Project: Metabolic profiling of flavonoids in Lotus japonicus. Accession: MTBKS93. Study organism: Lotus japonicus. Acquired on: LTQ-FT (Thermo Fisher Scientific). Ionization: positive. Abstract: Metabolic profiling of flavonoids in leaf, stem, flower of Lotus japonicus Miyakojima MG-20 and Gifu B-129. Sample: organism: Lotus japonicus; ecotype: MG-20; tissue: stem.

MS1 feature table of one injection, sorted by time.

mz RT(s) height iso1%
295.2686 2207 8.1e4 -
261.1320 2207 4.3e4 -
618.6620 2208 7.2e4 -
643.3215 2208 2.2e4 -
370.6043 2209 3.6e4 -
725.1398 2209 2.3e4 50
250.2105 2210 5.6e4 -
723.1432 2210 4.1e4 -
300.2030 2210 2.8e4 -
786.2878 2211 1.1e5 34
252.2180 2211 1.0e5 -
272.1925 2211 8.5e4 -
791.2430 2211 4.6e4 36
687.0949 2211 2.4e4 -
505.3638 2213 7.3e4 -
305.1584 2213 3.1e4 -
376.0342 2213 3.0e4 -
579.2030 2213 2.0e4 -
378.0313 2214 2.3e4 -
519.2101 2214 6.3e4 26
536.2369 2214 2.6e4 -
250.2104 2215 5.4e4 -
756.2759 2216 1.2e5 33
252.2180 2216 1.1e5 -
341.1399 2216 3.7e4 19
607.2420 2217 7.2e4 36
272.1924 2217 7.2e4 -
761.2312 2217 5.4e4 38
378.0311 2217 2.3e4 -
589.1952 2217 2.2e4 -
409.6145 2217 1.9e4 -
642.2795 2219 3.0e4 -
647.2348 2219 3.0e4 29
305.1584 2219 2.6e4 -
376.0342 2220 2.7e4 -
611.2370 2220 2.3e4 -
506.3673 2220 2.0e4 -
295.2685 2221 7.4e4 6
284.2079 2221 3.9e4 -
271.1854 2221 2.1e4 -
730.2960 2222 2.5e4 45
252.2179 2223 1.0e5 -
609.1848 2224 1.2e5 33
419.1720 2224 2.5e4 -
561.1269 2225 5.9e4 -
578.1536 2226 4.6e4 -
791.2629 2226 3.3e4 28
250.2104 2226 5.4e4 -
786.3076 2226 4.9e4 38
769.2809 2226 3.3e4 42
751.2700 2227 6.2e4 39
267.2370 2228 4.2e4 -
811.9247 2229 2.7e4 -
639.1956 2230 2.6e4 45
1128.3836 2231 8.4e4 61
865.2430 2231 4.8e4 39
861.2756 2231 3.6e4 38
860.2876 2232 9.4e4 43
843.2609 2232 5.9e4 41
624.1961 2233 2.1e4 -
267.2371 2238 4.8e4 -
284.2080 2238 4.3e4 -
360.6172 2239 7.0e4 -
578.1906 2239 5.8e4 30
376.0342 2239 3.2e4 -
360.6154 2239 2.6e4 -
518.2165 2240 5.9e4 27
579.2110 2240 1.9e4 -
409.6147 2240 3.5e4 -
761.2087 2241 3.6e4 57
328.2344 2241 3.5e4 -
400.6094 2242 7.4e4 37
793.1705 2242 4.8e4 -
801.1648 2243 1.2e5 35
360.6222 2243 1.1e5 39
758.2241 2243 6.7e4 80
559.1847 2243 6.1e4 33
361.1217 2243 5.7e4 -
378.1389 2243 5.3e4 27
261.1320 2243 3.7e4 -
378.1416 2243 3.6e4 39
805.1599 2243 3.4e4 46
378.0313 2243 2.9e4 -
777.1963 2243 2.3e4 -
380.6169 2243 2.3e4 -
765.2043 2243 2.2e4 -
284.2080 2244 4.7e4 -
1195.3999 2244 4.3e4 54
784.3090 2244 3.5e4 42
557.1741 2244 2.9e4 58
926.2968 2244 1.9e4 71
250.2105 2245 6.2e4 -
1097.3806 2245 3.7e4 46
681.2822 2245 2.9e4 -
253.2214 2245 2.0e4 -
1092.4245 2246 4.3e4 51
359.1330 2247 5.9e4 15
1125.6940 2247 3.4e4 -
376.0343 2247 3.1e4 -
357.1197 2247 2.9e4 -
319.1402 2247 2.5e4 -
1116.3425 2247 2.1e4 78
354.1775 2248 7.3e4 -
827.3411 2248 2.6e4 -
1128.3850 2248 2.6e4 58
440.0917 2249 3.0e4 -
305.1584 2249 2.8e4 -
689.2839 2250 5.5e4 32
333.6514 2250 2.0e4 26
442.0886 2250 1.9e4 -
344.2294 2251 2.7e4 -
250.2105 2252 6.3e4 -
683.2964 2252 3.2e4 37
1123.6877 2253 1.3e5 66
327.1087 2254 1.0e5 -
691.2274 2255 4.2e4 36
635.2009 2256 3.5e4 30
261.1319 2257 2.8e4 -
327.1089 2258 1.1e5 17
670.2379 2258 2.8e4 -
559.1478 2258 2.0e4 -
599.3307 2259 5.0e4 27
609.2214 2259 5.0e4 32
599.1408 2259 2.4e4 -
594.1852 2260 3.4e4 28
577.1587 2260 2.4e4 38
758.2917 2260 2.1e4 46
378.0312 2262 2.6e4 -
305.1584 2262 2.4e4 -
252.2180 2263 1.3e5 -
300.2030 2263 2.3e4 -
420.6414 2264 6.7e4 36
460.6308 2264 6.0e4 41
420.6446 2264 4.6e4 52
858.3089 2264 4.0e4 38
420.6362 2264 2.3e4 35
681.1706 2265 2.7e4 -
295.2685 2266 8.6e4 7
669.2430 2269 4.7e4 30
686.2696 2269 2.3e4 -
605.1898 2269 2.3e4 -
639.1956 2269 2.0e4 39
295.2685 2270 8.2e4 -
261.1319 2270 3.5e4 -
250.2104 2274 5.3e4 -
305.1508 2274 2.5e4 -
252.2180 2276 1.2e5 -
689.2833 2276 3.5e4 31
540.9497 2276 2.0e4 -
250.2104 2277 5.2e4 -
344.2294 2279 2.5e4 -
300.2030 2279 2.4e4 -
540.6150 2279 3.0e4 -
505.2669 2280 2.0e4 -
665.2853 2281 6.3e4 34
267.2370 2281 3.9e4 -
373.2237 2282 2.6e4 35
758.2700 2285 5.7e4 38
1121.5471 2285 4.1e4 61
284.2079 2285 3.8e4 16
633.2426 2285 2.7e4 -
328.2344 2285 2.6e4 -
261.1319 2286 3.1e4 -
300.2029 2287 2.0e4 -
252.2180 2289 1.0e5 -
589.1583 2290 3.1e4 37
328.2344 2290 3.0e4 -
272.1925 2291 7.3e4 8
607.1690 2291 5.3e4 25
473.2041 2291 2.5e4 -
624.1957 2292 8.3e4 21
295.2685 2292 7.6e4 -
629.1511 2292 4.1e4 31
305.1584 2292 2.9e4 -
622.2740 2292 2.3e4 -
691.2272 2294 3.1e4 39
300.2029 2294 2.3e4 -
284.2079 2295 3.9e4 -
250.2104 2296 5.4e4 -
271.1854 2297 2.3e4 -
634.2922 2302 4.3e4 29
252.2179 2303 1.1e5 -
484.2411 2303 3.2e4 -
267.2370 2304 3.8e4 -
284.2078 2304 3.8e4 -
681.2804 2304 2.9e4 -
511.2409 2304 1.9e4 -
272.1924 2305 7.5e4 -
687.2674 2305 2.2e4 -
250.2104 2306 5.4e4 -
811.4232 2307 7.2e4 -
250.2104 2307 5.3e4 -
578.1534 2307 2.1e4 -
473.2039 2309 3.6e4 27
490.2307 2309 3.1e4 23
252.2179 2310 1.1e5 14
336.1854 2310 3.0e4 -
639.2319 2311 2.6e4 34
633.2424 2312 5.2e4 35
650.2689 2312 2.3e4 42
1135.5618 2313 4.1e4 60
683.2962 2313 3.0e4 48
1151.5564 2315 3.1e4 50
770.2548 2317 3.4e4 41
591.1742 2318 4.9e4 28
619.2057 2319 2.9e4 31
635.2585 2319 9.7e4 31
652.2848 2319 3.2e4 -
376.0342 2321 3.1e4 21
388.0032 2321 3.0e4 -
868.2936 2321 2.9e4 35
300.2030 2321 2.7e4 -
250.2105 2323 6.0e4 -
580.1011 2323 5.8e4 66
493.1576 2323 2.9e4 -
951.4548 2323 2.1e4 -
303.0489 2323 2.0e4 -
373.6408 2323 1.9e4 -
583.1094 2324 7.4e4 32
623.0416 2324 6.3e4 28
333.6479 2324 5.1e4 37
284.2080 2324 4.0e4 -
589.1760 2324 2.4e4 -
333.6530 2325 1.2e5 34
334.1529 2325 5.4e4 -
773.2196 2325 4.5e4 83
386.0044 2325 4.5e4 -
729.2164 2325 4.1e4 40
615.0474 2325 3.9e4 25
913.7530 2325 3.0e4 -
754.2453 2325 2.8e4 76
300.0404 2325 2.7e4 -
889.3462 2325 2.6e4 56
729.2808 2325 2.4e4 -
281.0668 2326 7.0e4 12
720.1319 2326 5.4e4 76
578.1541 2326 4.9e4 29
863.1718 2326 3.6e4 41
605.0921 2326 2.7e4 -
895.1087 2326 2.3e4 -
614.0394 2326 2.3e4 -
903.1041 2326 2.2e4 74
894.1016 2326 2.1e4 -
440.0706 2327 4.8e4 43
633.1888 2327 4.6e4 61
885.1539 2327 2.3e4 -
1009.2787 2328 2.5e4 -
256.1766 2328 2.3e4 -
384.0075 2329 8.5e4 -
904.2949 2329 4.6e4 42
950.9539 2329 3.8e4 -
376.0343 2329 2.9e4 -
627.0372 2330 2.4e4 -
909.2501 2331 5.6e4 48
294.5980 2331 4.9e4 19
743.1711 2331 2.5e4 -
599.0748 2331 2.1e4 -
559.1842 2331 4.0e4 41
294.5995 2331 3.8e4 25
259.6053 2332 2.6e4 -
1142.4384 2332 2.1e4 69
559.1424 2332 2.0e4 -
861.1856 2333 3.0e4 -
501.1993 2333 2.6e4 -
821.2534 2333 2.3e4 -
816.2981 2333 1.9e4 -
388.1621 2334 3.3e4 -
259.6063 2334 2.9e4 -
1037.4161 2334 2.3e4 -
718.2571 2335 3.8e4 26
291.0988 2336 1.3e5 -
475.2198 2336 2.9e4 -
300.2030 2337 2.8e4 -
581.1241 2337 2.2e4 -
313.0809 2338 2.5e4 -
376.0343 2339 3.2e4 -
292.1020 2339 2.7e4 -
469.3560 2340 8.5e4 31
267.2371 2340 4.9e4 -
505.3638 2340 2.4e4 -
308.1254 2340 2.3e4 -
840.2765 2340 2.3e4 56
250.2105 2341 5.3e4 -
378.0314 2341 2.9e4 -
763.2971 2343 9.1e4 40
295.2694 2343 6.2e4 -
576.1451 2343 4.1e4 -
780.3239 2343 2.0e4 -
785.2797 2343 3.6e4 -
617.1724 2343 2.4e4 -
791.2119 2343 1.9e4 -
967.3859 2344 6.1e4 56
455.1936 2344 3.9e4 30
962.4303 2344 3.9e4 57
815.1795 2345 4.2e4 44
518.2624 2345 3.4e4 -
373.2239 2345 3.2e4 -
721.2386 2346 5.8e4 38
1050.3546 2346 3.2e4 47
536.1397 2346 2.0e4 60
305.1585 2347 2.9e4 -
770.2922 2347 2.7e4 -
665.2863 2348 8.0e4 35
889.3465 2348 5.7e4 -
676.1698 2348 3.1e4 64
615.0475 2349 5.1e4 -
945.3486 2349 4.5e4 49
614.0393 2349 3.3e4 -
894.1013 2349 3.3e4 -
425.0344 2349 2.7e4 -
816.7023 2349 2.2e4 59
720.2741 2349 2.1e4 -
384.0075 2350 7.1e4 -
895.1089 2350 3.1e4 57
298.0935 2350 2.9e4 -
388.0032 2350 2.8e4 -
885.1531 2350 2.7e4 -
344.2294 2350 2.5e4 -
561.1275 2350 2.3e4 -
860.1632 2350 2.1e4 83
416.0324 2350 1.9e4 -
580.1010 2351 6.9e4 53
720.1320 2351 5.2e4 75
879.1365 2351 4.3e4 45
627.0374 2351 3.8e4 -
890.3498 2351 3.4e4 -
623.0416 2352 1.1e5 26
863.1719 2352 8.4e4 37
599.0749 2352 5.3e4 29
521.2260 2352 4.9e4 -
417.0400 2352 3.3e4 -
305.1584 2352 3.2e4 -
903.1038 2352 3.2e4 -
538.2526 2352 2.6e4 40
250.2105 2353 5.9e4 -
969.3473 2353 3.0e4 51
334.1534 2353 2.7e4 -
473.6836 2353 2.3e4 35
333.6510 2354 8.5e4 28
386.0045 2354 4.1e4 -
261.1320 2354 3.9e4 -
440.0707 2354 3.9e4 49
333.6478 2354 2.8e4 -
885.3250 2354 2.5e4 50
633.1886 2354 2.5e4 87
473.6872 2354 2.0e4 41
333.6524 2355 6.6e4 36
816.2984 2355 5.2e4 41
284.2080 2355 4.1e4 -
376.0343 2355 3.2e4 -
729.2162 2355 3.2e4 -
773.2192 2355 2.7e4 110
821.2543 2355 2.4e4 -
493.1576 2355 2.0e4 59
1011.4872 2355 2.7e4 60
950.4521 2356 4.3e4 69
731.2127 2356 2.1e4 -
711.1816 2357 2.9e4 36
829.2457 2358 7.5e4 36
846.2728 2358 6.5e4 51
497.2017 2358 2.3e4 -
851.2280 2359 2.9e4 34
536.2664 2359 2.6e4 -
250.2104 2360 5.9e4 -
475.2197 2360 3.6e4 26
492.2463 2360 2.7e4 -
729.2795 2361 1.0e5 33
295.2685 2361 6.8e4 -
267.2370 2361 4.3e4 -
764.3171 2362 2.5e4 33
1107.5663 2365 2.6e4 48
1091.5703 2366 6.5e4 51
959.5279 2368 5.4e4 60
626.8166 2368 2.1e4 62
271.1853 2370 2.3e4 -
718.2568 2371 2.4e4 -
711.2747 2372 1.2e5 29
751.2673 2372 9.8e4 32
272.1924 2372 7.7e4 -
384.1194 2372 2.6e4 -
584.2370 2373 2.0e4 -
252.2180 2374 1.0e5 -
295.2685 2375 7.3e4 -
733.2357 2375 3.0e4 -
693.2428 2376 9.9e4 36
728.2803 2376 4.0e4 -
689.2835 2376 2.4e4 34
267.2373 2377 4.0e4 -
690.2619 2380 4.8e4 34
261.1319 2380 3.2e4 -
605.1896 2380 3.5e4 36
376.0342 2380 3.2e4 -
378.0311 2380 3.0e4 -
853.2580 2380 2.4e4 46
848.3025 2381 5.1e4 35
619.2055 2381 2.5e4 -
506.3670 2383 2.0e4 -
813.2649 2383 2.0e4 -
453.1775 2384 4.7e4 22
250.2104 2389 4.8e4 -
